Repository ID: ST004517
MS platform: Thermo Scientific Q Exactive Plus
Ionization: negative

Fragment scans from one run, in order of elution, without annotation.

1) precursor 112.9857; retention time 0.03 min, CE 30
peak_mz & Relative \\
51.268 & 46 \\
69.290 & 100 \\
83.153 & 43 \\
97.441 & 53 \\
99.392 & 44 \\
106.541 & 48 \\

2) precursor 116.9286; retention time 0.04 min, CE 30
peak_mz & Relative \\
52.793 & 28 \\
54.155 & 39 \\
69.209 & 100 \\
84.714 & 38 \\
88.484 & 32 \\
97.440 & 52 \\
113.958 & 31 \\

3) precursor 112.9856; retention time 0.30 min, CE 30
peak_mz & Relative \\
67.941 & 37 \\
68.948 & 100 \\
95.519 & 36 \\
97.438 & 44 \\

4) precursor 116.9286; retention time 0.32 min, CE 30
peak_mz & Relative \\
50.711 & 83 \\
56.004 & 95 \\
76.178 & 100 \\
76.990 & 86 \\
94.740 & 92 \\

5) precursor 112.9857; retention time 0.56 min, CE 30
peak_mz & Relative \\
57.981 & 50 \\
59.514 & 49 \\
61.203 & 60 \\
69.512 & 100 \\
88.235 & 52 \\
97.439 & 68 \\
99.475 & 51 \\

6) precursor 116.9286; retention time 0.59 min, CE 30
peak_mz & Relative \\
59.029 & 91 \\
60.789 & 91 \\
80.685 & 100 \\
92.595 & 79 \\

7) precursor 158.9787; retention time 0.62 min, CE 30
peak_mz & Relative \\
86.994 & 2 \\
102.989 & 44 \\
103.989 & 3 \\
114.989 & 1 \\
130.984 & 100 \\
131.984 & 7 \\
158.979 & 4 \\

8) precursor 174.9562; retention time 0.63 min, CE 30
peak_mz & Relative \\
61.988 & 2 \\
118.966 & 21 \\
146.961 & 100 \\
174.956 & 9 \\

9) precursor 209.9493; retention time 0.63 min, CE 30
peak_mz & Relative \\
88.340 & 44 \\
105.108 & 37 \\
127.635 & 38 \\
164.945 & 100 \\
195.275 & 42 \\

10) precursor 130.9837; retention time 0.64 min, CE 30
peak_mz & Relative \\
68.142 & 100 \\
68.146 & 60 \\
79.891 & 24 \\
88.588 & 29 \\
91.811 & 30 \\
97.437 & 50 \\
102.989 & 67 \\

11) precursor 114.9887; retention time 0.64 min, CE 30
peak_mz & Relative \\
55.912 & 14 \\
68.098 & 100 \\
105.100 & 16 \\

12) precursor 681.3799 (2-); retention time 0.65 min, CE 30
peak_mz & Relative \\
130.984 & 30 \\
158.979 & 100 \\
159.980 & 16 \\
174.956 & 29 \\
272.959 & 87 \\
273.960 & 27 \\
274.957 & 28 \\
288.937 & 37 \\
386.940 & 15 \\
402.916 & 16 \\

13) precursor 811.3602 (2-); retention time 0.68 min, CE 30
peak_mz & Relative \\
130.984 & 31 \\
158.979 & 100 \\
159.980 & 17 \\
174.956 & 67 \\
272.959 & 71 \\
273.960 & 27 \\
274.957 & 26 \\
288.937 & 70 \\
304.914 & 37 \\
402.917 & 22 \\

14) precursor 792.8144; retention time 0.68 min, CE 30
peak_mz & Relative \\
130.984 & 7 \\
146.961 & 13 \\
158.979 & 15 \\
174.956 & 100 \\
288.937 & 20 \\
304.914 & 73 \\
418.894 & 10 \\
434.872 & 18 \\
548.854 & 17 \\
678.808 & 18 \\

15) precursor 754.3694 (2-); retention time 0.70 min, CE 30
peak_mz & Relative \\
130.984 & 33 \\
158.979 & 100 \\
174.956 & 78 \\
272.960 & 74 \\
273.962 & 29 \\
274.959 & 24 \\
288.938 & 72 \\
304.916 & 36 \\
310.872 & 28 \\
679.003 & 63 \\

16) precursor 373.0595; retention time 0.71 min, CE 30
peak_mz & Relative \\
102.989 & 6 \\
130.984 & 65 \\
145.098 & 4 \\
157.995 & 6 \\
158.979 & 100 \\
159.980 & 4 \\
214.058 & 4 \\
231.084 & 18 \\
259.079 & 28 \\
373.059 & 32 \\

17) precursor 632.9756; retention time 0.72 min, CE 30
peak_mz & Relative \\
112.986 & 74 \\
128.960 & 68 \\
145.099 & 100 \\
146.962 & 24 \\
158.978 & 52 \\
174.956 & 86 \\
213.087 & 57 \\
222.038 & 49 \\
288.937 & 30 \\
381.011 & 30 \\

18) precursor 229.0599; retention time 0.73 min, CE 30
peak_mz & Relative \\
132.981 & 4 \\
145.098 & 100 \\
146.102 & 2 \\
160.976 & 4 \\
161.093 & 2 \\

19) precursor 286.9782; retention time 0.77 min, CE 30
peak_mz & Relative \\
79.957 & 3 \\
124.007 & 100 \\
286.978 & 2 \\

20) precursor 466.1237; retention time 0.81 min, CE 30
peak_mz & Relative \\
79.957 & 3 \\
124.007 & 100 \\
466.122 & 1 \\

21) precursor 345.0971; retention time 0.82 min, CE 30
peak_mz & Relative \\
79.957 & 4 \\
124.007 & 100 \\
124.992 & 1 \\

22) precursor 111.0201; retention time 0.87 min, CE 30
peak_mz & Relative \\
71.669 & 91 \\
90.978 & 92 \\
93.277 & 87 \\
97.439 & 100 \\

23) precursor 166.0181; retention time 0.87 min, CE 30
peak_mz & Relative \\
75.009 & 4 \\
76.012 & 2 \\
79.957 & 17 \\
80.965 & 9 \\
102.056 & 3 \\
106.981 & 9 \\
122.025 & 3 \\
124.007 & 6 \\
124.015 & 3 \\
166.018 & 100 \\

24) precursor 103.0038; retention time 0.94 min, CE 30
peak_mz & Relative \\
55.544 & 66 \\
57.540 & 73 \\
58.466 & 72 \\
70.048 & 100 \\
97.440 & 69 \\

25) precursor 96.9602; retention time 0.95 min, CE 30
peak_mz & Relative \\
78.959 & 6 \\
79.957 & 5 \\
96.960 & 100 \\

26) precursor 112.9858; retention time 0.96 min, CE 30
peak_mz & Relative \\
66.763 & 63 \\
69.556 & 100 \\
97.442 & 71 \\

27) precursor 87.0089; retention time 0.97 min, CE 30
peak_mz & Relative \\
56.974 & 5 \\
59.014 & 6 \\
78.939 & 7 \\
87.009 & 100 \\

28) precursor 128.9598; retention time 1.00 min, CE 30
peak_mz & Relative \\
51.798 & 93 \\
60.122 & 81 \\
82.612 & 100 \\

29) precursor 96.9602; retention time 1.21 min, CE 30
peak_mz & Relative \\
78.959 & 25 \\
79.957 & 4 \\
96.960 & 100 \\

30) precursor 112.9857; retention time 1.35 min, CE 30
peak_mz & Relative \\
55.560 & 18 \\
67.784 & 17 \\
68.288 & 100 \\
75.393 & 18 \\
88.773 & 17 \\
97.440 & 45 \\

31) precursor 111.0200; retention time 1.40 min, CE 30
peak_mz & Relative \\
55.833 & 100 \\
63.315 & 91 \\
63.513 & 92 \\

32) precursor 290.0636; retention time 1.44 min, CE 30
peak_mz & Relative \\
50.090 & 2 \\
61.988 & 100 \\
70.562 & 3 \\
94.392 & 2 \\
97.438 & 2 \\
128.035 & 5 \\
168.118 & 2 \\

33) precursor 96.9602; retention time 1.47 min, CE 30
peak_mz & Relative \\
57.088 & 1 \\
70.076 & 2 \\
78.959 & 48 \\
79.957 & 3 \\
96.960 & 100 \\

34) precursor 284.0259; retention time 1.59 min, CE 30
peak_mz & Relative \\
61.988 & 5 \\
98.957 & 26 \\
114.952 & 22 \\
142.947 & 33 \\
210.026 & 5 \\
228.036 & 18 \\
238.021 & 5 \\
256.031 & 100 \\
257.034 & 4 \\
284.026 & 5 \\

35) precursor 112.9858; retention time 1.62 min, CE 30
peak_mz & Relative \\
58.317 & 41 \\
62.759 & 54 \\
68.819 & 100 \\
73.650 & 44 \\
92.943 & 60 \\
97.441 & 93 \\

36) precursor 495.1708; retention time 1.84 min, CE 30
peak_mz & Relative \\
61.988 & 100 \\
495.176 & 1 \\

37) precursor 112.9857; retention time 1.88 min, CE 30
peak_mz & Relative \\
50.005 & 90 \\
59.502 & 94 \\
60.277 & 98 \\
64.475 & 100 \\
84.377 & 90 \\
87.253 & 89 \\

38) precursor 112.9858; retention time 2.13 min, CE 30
peak_mz & Relative \\
96.807 & 100 \\

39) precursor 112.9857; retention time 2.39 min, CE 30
peak_mz & Relative \\
59.439 & 79 \\
60.501 & 87 \\
97.439 & 99 \\
111.054 & 100 \\

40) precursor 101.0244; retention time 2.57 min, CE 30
peak_mz & Relative \\
83.234 & 100 \\

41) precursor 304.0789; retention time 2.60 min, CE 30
peak_mz & Relative \\
61.988 & 100 \\
68.539 & 2 \\
97.441 & 1 \\

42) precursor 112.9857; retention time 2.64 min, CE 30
peak_mz & Relative \\
51.167 & 100 \\
51.467 & 96 \\
54.627 & 86 \\

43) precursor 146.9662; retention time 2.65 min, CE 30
peak_mz & Relative \\
61.988 & 100 \\
85.029 & 4 \\
87.925 & 7 \\
98.074 & 4 \\
99.009 & 4 \\
102.949 & 19 \\
129.020 & 6 \\

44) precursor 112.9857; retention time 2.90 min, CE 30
peak_mz & Relative \\
53.635 & 98 \\
57.298 & 100 \\
63.567 & 89 \\
70.690 & 97 \\
93.508 & 91 \\
97.439 & 95 \\

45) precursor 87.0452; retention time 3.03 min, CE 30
peak_mz & Relative \\
62.019 & 12 \\
69.250 & 11 \\
87.045 & 100 \\

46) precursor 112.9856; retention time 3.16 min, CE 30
peak_mz & Relative \\
84.648 & 100 \\

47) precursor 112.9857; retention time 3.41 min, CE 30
peak_mz & Relative \\
53.174 & 100 \\
60.587 & 89 \\
103.466 & 95 \\

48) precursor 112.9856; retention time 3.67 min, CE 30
peak_mz & Relative \\
62.465 & 84 \\
71.489 & 98 \\
74.452 & 100 \\
94.971 & 83 \\

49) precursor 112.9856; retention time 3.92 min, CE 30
peak_mz & Relative \\
58.388 & 100 \\
66.271 & 83 \\
72.071 & 100 \\
73.598 & 76 \\
75.684 & 90 \\
104.916 & 93 \\
110.376 & 92 \\

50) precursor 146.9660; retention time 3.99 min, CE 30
peak_mz & Relative \\
50.964 & 4 \\
58.959 & 4 \\
59.975 & 4 \\
61.988 & 100 \\
63.042 & 4 \\
87.925 & 13 \\
102.949 & 34 \\
106.943 & 5 \\
115.861 & 4 \\
123.946 & 5 \\

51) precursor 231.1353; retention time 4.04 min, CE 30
peak_mz & Relative \\
79.957 & 9 \\
99.925 & 17 \\
107.050 & 18 \\
115.920 & 10 \\
116.928 & 10 \\
143.951 & 8 \\
151.040 & 100 \\
175.942 & 10 \\
187.097 & 19 \\
187.942 & 15 \\

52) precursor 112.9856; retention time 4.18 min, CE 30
peak_mz & Relative \\
55.737 & 80 \\
82.555 & 74 \\
93.203 & 77 \\
98.053 & 100 \\
98.838 & 81 \\

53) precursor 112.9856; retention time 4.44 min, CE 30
peak_mz & Relative \\
58.281 & 23 \\
61.484 & 23 \\
62.791 & 24 \\
68.930 & 100 \\
97.438 & 45 \\
103.559 & 25 \\

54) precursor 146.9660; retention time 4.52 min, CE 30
peak_mz & Relative \\
61.988 & 100 \\
87.925 & 5 \\
102.949 & 16 \\
103.040 & 3 \\
122.164 & 3 \\
123.947 & 3 \\
124.033 & 3 \\
129.020 & 3 \\

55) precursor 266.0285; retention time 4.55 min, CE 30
peak_mz & Relative \\
61.988 & 100 \\
72.993 & 2 \\
103.893 & 2 \\
119.051 & 2 \\
135.046 & 5 \\
163.040 & 11 \\
181.051 & 41 \\
182.054 & 2 \\
232.779 & 2 \\
266.029 & 19 \\

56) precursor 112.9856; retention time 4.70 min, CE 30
peak_mz & Relative \\
54.688 & 16 \\
68.198 & 100 \\
71.343 & 15 \\
97.015 & 16 \\
97.439 & 56 \\
106.024 & 21 \\
107.763 & 16 \\

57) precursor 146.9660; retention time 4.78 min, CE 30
peak_mz & Relative \\
60.070 & 4 \\
61.988 & 100 \\
71.976 & 4 \\
79.948 & 4 \\
87.925 & 7 \\
102.949 & 22 \\

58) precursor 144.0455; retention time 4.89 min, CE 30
peak_mz & Relative \\
76.094 & 10 \\
101.061 & 78 \\
144.045 & 100 \\

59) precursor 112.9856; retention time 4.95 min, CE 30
peak_mz & Relative \\
61.455 & 98 \\
73.822 & 100 \\

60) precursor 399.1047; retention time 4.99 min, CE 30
peak_mz & Relative \\
60.163 & 1 \\
61.988 & 100 \\
70.617 & 1 \\
83.368 & 1 \\
101.644 & 1 \\
247.867 & 1 \\
389.334 & 1 \\

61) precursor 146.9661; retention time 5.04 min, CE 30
peak_mz & Relative \\
61.988 & 100 \\
68.929 & 12 \\
87.925 & 7 \\
90.934 & 4 \\
102.948 & 16 \\
123.946 & 6 \\

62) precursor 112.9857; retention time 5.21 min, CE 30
peak_mz & Relative \\
60.277 & 82 \\
64.041 & 81 \\
66.657 & 79 \\
77.580 & 75 \\
78.812 & 72 \\
97.436 & 74 \\
97.442 & 100 \\

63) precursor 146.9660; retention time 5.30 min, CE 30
peak_mz & Relative \\
61.988 & 100 \\
74.026 & 3 \\
87.925 & 6 \\
102.949 & 20 \\
123.947 & 4 \\

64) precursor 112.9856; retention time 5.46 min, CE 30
peak_mz & Relative \\
53.466 & 95 \\
55.437 & 87 \\
66.839 & 86 \\
72.184 & 80 \\
105.748 & 100 \\

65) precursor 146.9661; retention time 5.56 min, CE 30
peak_mz & Relative \\
52.338 & 2 \\
61.988 & 100 \\
64.741 & 2 \\
70.404 & 3 \\
87.925 & 5 \\
102.949 & 11 \\

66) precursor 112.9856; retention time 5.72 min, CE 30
peak_mz & Relative \\
66.194 & 89 \\
87.407 & 100 \\
96.355 & 95 \\

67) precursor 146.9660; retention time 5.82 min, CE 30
peak_mz & Relative \\
61.988 & 100 \\
87.925 & 3 \\
102.949 & 19 \\
123.947 & 5 \\

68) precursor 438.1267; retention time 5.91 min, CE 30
peak_mz & Relative \\
61.988 & 100 \\

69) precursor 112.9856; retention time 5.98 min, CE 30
peak_mz & Relative \\
51.596 & 98 \\
77.174 & 100 \\
92.444 & 95 \\
104.049 & 95 \\

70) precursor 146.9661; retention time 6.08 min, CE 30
peak_mz & Relative \\
61.988 & 100 \\
87.925 & 8 \\
92.999 & 3 \\
102.949 & 15 \\

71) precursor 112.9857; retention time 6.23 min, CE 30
peak_mz & Relative \\
54.018 & 40 \\
60.677 & 45 \\
69.148 & 100 \\
69.152 & 61 \\
97.438 & 80 \\
97.444 & 63 \\

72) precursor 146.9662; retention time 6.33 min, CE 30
peak_mz & Relative \\
61.988 & 100 \\
75.961 & 2 \\
87.925 & 4 \\
102.949 & 12 \\
123.946 & 2 \\
146.965 & 3 \\

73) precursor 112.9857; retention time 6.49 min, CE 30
peak_mz & Relative \\
71.884 & 79 \\
87.078 & 89 \\
88.034 & 80 \\
109.848 & 100 \\

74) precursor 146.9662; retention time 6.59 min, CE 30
peak_mz & Relative \\
61.988 & 100 \\
69.959 & 2 \\
70.002 & 3 \\
70.006 & 2 \\
87.925 & 7 \\
90.933 & 3 \\
102.949 & 12 \\
110.109 & 2 \\
123.946 & 4 \\

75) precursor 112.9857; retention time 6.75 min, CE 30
peak_mz & Relative \\
51.600 & 100 \\
53.140 & 74 \\
62.681 & 77 \\
77.876 & 75 \\
92.915 & 72 \\

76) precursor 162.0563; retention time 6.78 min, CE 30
peak_mz & Relative \\
119.050 & 100 \\
162.056 & 18 \\

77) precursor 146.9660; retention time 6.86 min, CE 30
peak_mz & Relative \\
61.988 & 100 \\
87.925 & 4 \\
88.950 & 3 \\
102.014 & 2 \\
102.949 & 16 \\
123.947 & 4 \\

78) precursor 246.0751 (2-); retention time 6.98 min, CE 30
peak_mz & Relative \\
56.875 & 3 \\
61.988 & 7 \\
81.128 & 3 \\
96.960 & 83 \\
158.357 & 3 \\
164.788 & 3 \\
228.266 & 3 \\
246.075 & 100 \\
282.849 & 3 \\
395.189 & 17 \\

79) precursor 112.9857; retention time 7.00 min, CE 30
peak_mz & Relative \\
55.349 & 94 \\
63.169 & 92 \\
80.530 & 94 \\
88.147 & 89 \\
95.465 & 86 \\
98.259 & 100 \\
110.071 & 83 \\

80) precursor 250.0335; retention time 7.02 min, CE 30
peak_mz & Relative \\
61.988 & 100 \\
68.888 & 4 \\
74.048 & 2 \\
147.045 & 9 \\
148.054 & 2 \\
165.056 & 27 \\
207.067 & 3 \\
250.034 & 8 \\

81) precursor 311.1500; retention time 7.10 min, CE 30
peak_mz & Relative \\
137.061 & 7 \\
165.056 & 6 \\
218.975 & 7 \\
220.991 & 99 \\
236.986 & 12 \\
264.981 & 38 \\
275.130 & 18 \\
282.991 & 10 \\
293.139 & 24 \\
311.150 & 100 \\

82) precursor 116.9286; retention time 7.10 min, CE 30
peak_mz & Relative \\
75.744 & 100 \\
108.953 & 93 \\

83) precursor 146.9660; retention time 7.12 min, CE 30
peak_mz & Relative \\
61.988 & 100 \\
68.089 & 2 \\
87.925 & 5 \\
102.949 & 8 \\
123.947 & 3 \\

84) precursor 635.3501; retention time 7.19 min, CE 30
peak_mz & Relative \\
61.988 & 100 \\
89.072 & 46 \\
181.980 & 45 \\
269.779 & 47 \\
475.305 & 51 \\
559.266 & 55 \\

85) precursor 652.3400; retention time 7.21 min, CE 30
peak_mz & Relative \\
61.988 & 100 \\
315.177 & 1 \\
319.295 & 1 \\
440.477 & 1 \\

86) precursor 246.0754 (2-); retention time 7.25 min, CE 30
peak_mz & Relative \\
61.988 & 6 \\
68.918 & 7 \\
96.960 & 82 \\
97.441 & 5 \\
162.839 & 3 \\
187.859 & 3 \\
204.087 & 3 \\
205.344 & 3 \\
246.075 & 100 \\
395.188 & 16 \\

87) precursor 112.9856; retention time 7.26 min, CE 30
peak_mz & Relative \\
55.148 & 66 \\
63.402 & 69 \\
64.645 & 78 \\
73.278 & 63 \\
77.282 & 76 \\
84.632 & 65 \\
90.151 & 74 \\
95.431 & 74 \\
95.533 & 72 \\
97.439 & 100 \\

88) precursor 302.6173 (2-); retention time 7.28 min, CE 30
peak_mz & Relative \\
69.489 & 2 \\
79.957 & 2 \\
96.960 & 6 \\
97.439 & 2 \\
207.020 & 10 \\
302.617 & 100 \\
313.148 & 2 \\
381.210 & 1 \\
420.557 & 1 \\
508.272 & 2 \\

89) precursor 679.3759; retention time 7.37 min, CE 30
peak_mz & Relative \\
52.958 & 39 \\
61.988 & 100 \\
287.083 & 39 \\
419.826 & 39 \\
524.253 & 37 \\
597.844 & 40 \\

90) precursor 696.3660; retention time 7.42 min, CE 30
peak_mz & Relative \\
61.988 & 100 \\

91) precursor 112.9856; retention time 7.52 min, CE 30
peak_mz & Relative \\
51.655 & 79 \\
52.367 & 75 \\
59.941 & 86 \\
67.808 & 79 \\
70.719 & 75 \\
74.305 & 69 \\
97.439 & 100 \\
98.851 & 71 \\
103.388 & 77 \\
107.869 & 70 \\

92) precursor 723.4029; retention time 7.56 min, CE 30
peak_mz & Relative \\
61.988 & 100 \\
232.183 & 27 \\
463.369 & 28 \\
512.398 & 26 \\
645.481 & 27 \\
693.317 & 28 \\

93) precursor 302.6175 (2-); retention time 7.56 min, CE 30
peak_mz & Relative \\
68.477 & 4 \\
79.957 & 2 \\
96.960 & 17 \\
97.437 & 1 \\
97.442 & 2 \\
207.021 & 4 \\
302.617 & 100 \\
365.550 & 1 \\
508.274 & 5 \\
587.364 & 1 \\

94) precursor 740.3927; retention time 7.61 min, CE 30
peak_mz & Relative \\
61.988 & 100 \\
67.881 & 7 \\

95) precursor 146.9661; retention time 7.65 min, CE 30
peak_mz & Relative \\
58.959 & 2 \\
61.988 & 100 \\
72.983 & 2 \\
87.925 & 6 \\
90.934 & 2 \\
102.949 & 11 \\
115.901 & 2 \\
123.946 & 3 \\
137.050 & 2 \\

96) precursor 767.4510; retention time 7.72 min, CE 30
peak_mz & Relative \\
55.918 & 26 \\
61.988 & 100 \\
125.856 & 25 \\
189.034 & 27 \\
266.951 & 26 \\
268.243 & 27 \\
476.576 & 28 \\
744.328 & 34 \\

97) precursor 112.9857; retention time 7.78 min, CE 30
peak_mz & Relative \\
56.070 & 100 \\
58.041 & 80 \\
72.073 & 97 \\
77.975 & 90 \\

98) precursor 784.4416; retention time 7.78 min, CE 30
peak_mz & Relative \\
61.988 & 100 \\
68.095 & 5 \\
772.757 & 1 \\

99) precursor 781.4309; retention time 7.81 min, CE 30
peak_mz & Relative \\
68.961 & 70 \\
68.964 & 100 \\
167.089 & 48 \\
713.363 & 56 \\
772.719 & 63 \\

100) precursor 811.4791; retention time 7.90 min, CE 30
peak_mz & Relative \\
61.988 & 40 \\
68.037 & 100 \\
77.103 & 11 \\
108.138 & 14 \\
279.061 & 14 \\
657.518 & 17 \\
772.666 & 19 \\
